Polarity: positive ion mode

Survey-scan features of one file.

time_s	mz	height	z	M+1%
380	775.984	2.6e4	2	81
380	177.957	1.9e4	-	-
380	565.783	1.3e4	1	18
380	444.367	1.2e4	-	-
380	148.532	6.0e3	-	-
380	553.795	5.6e3	2	59
380	535.791	4.2e3	1	55
380	765.981	3.1e4	2	103
380	557.799	1.7e4	2	40
380	797.474	1.5e4	2	86
380	240.099	1.1e4	-	-
380	788.985	9.7e3	2	94
380	768.003	6.4e3	2	77
380	783.962	4.1e3	2	87
380	518.434	4.0e3	-	-
380	326.111	3.9e3	2	55
381	277.665	1.2e4	-	-
381	598.278	1.2e4	-	-
381	318.117	8.8e3	1	35
381	318.613	8.6e3	2	30
381	299.170	5.0e3	-	-
381	520.833	4.6e3	-	-
381	522.588	3.2e4	-	-
381	301.634	1.7e4	2	41
381	559.382	1.2e4	-	-
381	272.666	1.1e4	1	21
381	570.355	9.7e3	1	25
381	602.273	8.0e3	-	-
381	521.333	7.1e3	-	-
381	586.305	6.8e3	1	29
381	778.985	5.8e3	2	101
381	416.773	5.6e3	2	57
381	665.257	5.3e3	1	33
381	539.312	4.8e3	2	51
381	299.165	4.3e3	-	-
381	604.434	4.1e3	-	-
381	664.244	4.1e3	-	-
381	810.482	4.0e3	2	76
381	603.298	1.9e4	1	22
381	606.307	1.6e4	1	27
381	504.344	6.0e3	-	-
381	611.248	5.2e3	-	-
381	306.129	4.9e3	-	-
381	619.265	4.5e3	-	-
381	560.411	8.2e3	-	-
381	532.619	6.7e3	-	-
381	555.292	6.4e3	-	-
381	618.246	4.7e3	-	-
382	399.249	2.3e4	-	-
382	365.136	6.6e3	1	27
382	553.311	6.1e3	-	-
382	521.787	4.2e3	-	-
382	471.330	3.3e4	-	-
382	400.546	2.6e4	1	7
382	509.286	7.1e3	-	-
382	488.583	7.1e3	-	-
382	332.331	3.0e4	1	22
382	516.385	1.4e4	1	27
382	422.324	9.9e3	1	22
382	156.040	6.4e3	-	-
382	465.259	5.9e3	1	24
382	435.308	5.2e3	-	-
382	255.144	4.0e3	-	-
383	383.278	2.9e4	-	-
383	472.360	2.5e4	-	-
383	428.333	2.2e4	1	22
383	271.154	1.1e4	1	18
383	384.307	9.5e3	-	-
383	130.966	8.0e3	-	-
383	61.008	7.4e3	-	-
383	356.278	6.5e3	1	32
383	315.181	4.9e3	-	-
383	405.467	4.6e3	-	-
383	337.274	1.9e4	1	22
383	110.009	1.0e4	1	16
383	167.012	8.5e3	-	-
383	255.945	7.2e3	-	-
383	408.291	6.3e3	1	34
383	225.911	4.8e3	-	-
383	274.121	4.5e3	-	-
383	81.521	2.1e4	-	-
383	142.976	1.9e4	-	-
383	473.265	1.9e4	1	22
383	547.235	1.3e4	1	20
383	531.266	1.2e4	1	22
383	123.040	9.2e3	-	-
383	112.978	7.1e3	-	-
383	381.296	5.5e3	-	-
383	379.281	5.5e3	-	-
383	239.966	5.4e3	-	-
383	82.014	4.3e3	-	-
383	437.197	4.1e3	-	-
384	97.992	2.6e4	-	-
384	317.206	1.9e4	1	20
384	184.003	8.0e3	-	-
384	232.927	4.1e3	-	-
384	124.086	2.8e4	1	14
384	214.918	2.3e4	1	6
384	277.216	1.1e4	-	-
384	143.996	1.1e4	-	-
384	303.231	9.4e3	1	21
384	128.019	5.0e3	-	-
384	327.250	4.9e3	-	-
384	158.960	4.1e3	-	-
384	84.960	2.0e4	-	-
384	507.296	8.4e3	2	46
384	185.114	4.2e3	-	-
384	184.984	3.9e3	-	-
386	279.092	1.0e4	-	-
386	301.609	7.9e3	2	34
386	725.552	5.9e3	1	44
386	581.256	4.8e3	-	-
386	586.238	4.6e3	-	-
386	279.096	1.0e4	-	-
386	629.311	2.3e4	1	24
386	251.642	2.1e4	2	37
386	498.230	1.8e4	-	-
386	284.330	1.0e4	-	-
386	470.384	9.5e3	-	-
386	278.604	8.6e3	-	-
386	644.261	5.8e3	-	-
386	331.124	5.6e3	-	-
386	612.318	4.4e3	1	42
386	475.418	4.2e3	-	-
386	645.281	4.1e3	-	-
386	480.817	3.5e4	1	38
386	459.245	2.2e4	-	-
386	539.279	1.7e4	2	46
386	457.204	1.6e4	-	-
386	544.761	1.3e4	-	-
386	314.642	9.4e3	2	47
386	536.229	8.7e3	1	31
386	959.604	7.7e3	1	49
386	481.930	5.9e3	-	-
386	510.270	5.6e3	2	62
386	419.251	5.1e3	-	-
386	252.643	5.1e3	-	-
386	624.297	4.6e3	-	-
387	322.631	2.6e4	2	28
387	512.315	1.9e4	2	69
387	308.295	1.8e4	1	19
387	623.298	1.7e4	1	28
387	531.289	8.5e3	2	42
387	778.927	7.4e3	2	83
387	591.327	7.3e3	1	51
387	508.753	6.8e3	-	-
387	331.622	5.1e3	-	-
387	791.968	4.9e3	2	105
387	498.782	4.1e3	-	-
387	368.352	4.0e3	-	-
387	422.301	5.9e3	-	-
387	836.496	4.8e3	2	91
387	529.294	4.7e3	2	58
387	583.814	3.9e3	2	59
387	528.360	1.2e4	-	-
387	590.328	1.1e4	-	-
387	280.959	1.0e4	-	-
387	757.917	9.3e3	1	49
387	271.650	7.8e3	2	40
387	497.749	6.3e3	-	-
387	489.775	4.9e3	2	49
388	282.652	1.3e4	2	27
388	552.317	1.1e4	2	62
388	917.597	9.7e3	1	39
388	240.099	8.6e3	-	-
388	372.347	8.3e3	1	25
388	805.004	6.9e3	2	93
388	288.638	6.1e3	-	-
388	939.566	5.2e3	1	58
388	470.791	4.9e3	-	-
388	368.545	4.0e3	3	58
388	805.999	4.0e3	-	-
388	387.197	3.9e3	2	45
388	288.138	3.9e3	-	-
388	802.001	2.9e4	2	88
388	533.842	2.0e4	1	14
388	526.887	1.9e4	-	-
388	533.341	1.6e4	1	38
388	526.990	1.5e4	-	-
388	426.566	1.4e4	-	-
388	290.640	8.4e3	2	37
388	290.153	8.1e3	-	-
388	794.014	5.3e3	2	92
388	778.941	4.8e3	-	-
388	159.947	4.2e3	-	-
388	715.897	4.2e3	-	-
388	551.315	4.1e3	2	49
388	738.941	4.1e3	2	71
388	184.072	2.6e4	-	-
388	759.971	1.3e4	1	34
388	518.776	1.3e4	1	14
388	981.611	1.2e4	1	64
388	373.872	1.1e4	3	63
388	998.091	1.0e4	1	32
388	550.315	8.8e3	2	49
388	709.957	7.2e3	2	84
388	525.573	6.1e3	-	-
388	810.442	4.7e3	2	92
388	989.597	4.5e3	2	138
389	284.295	3.5e4	1	18
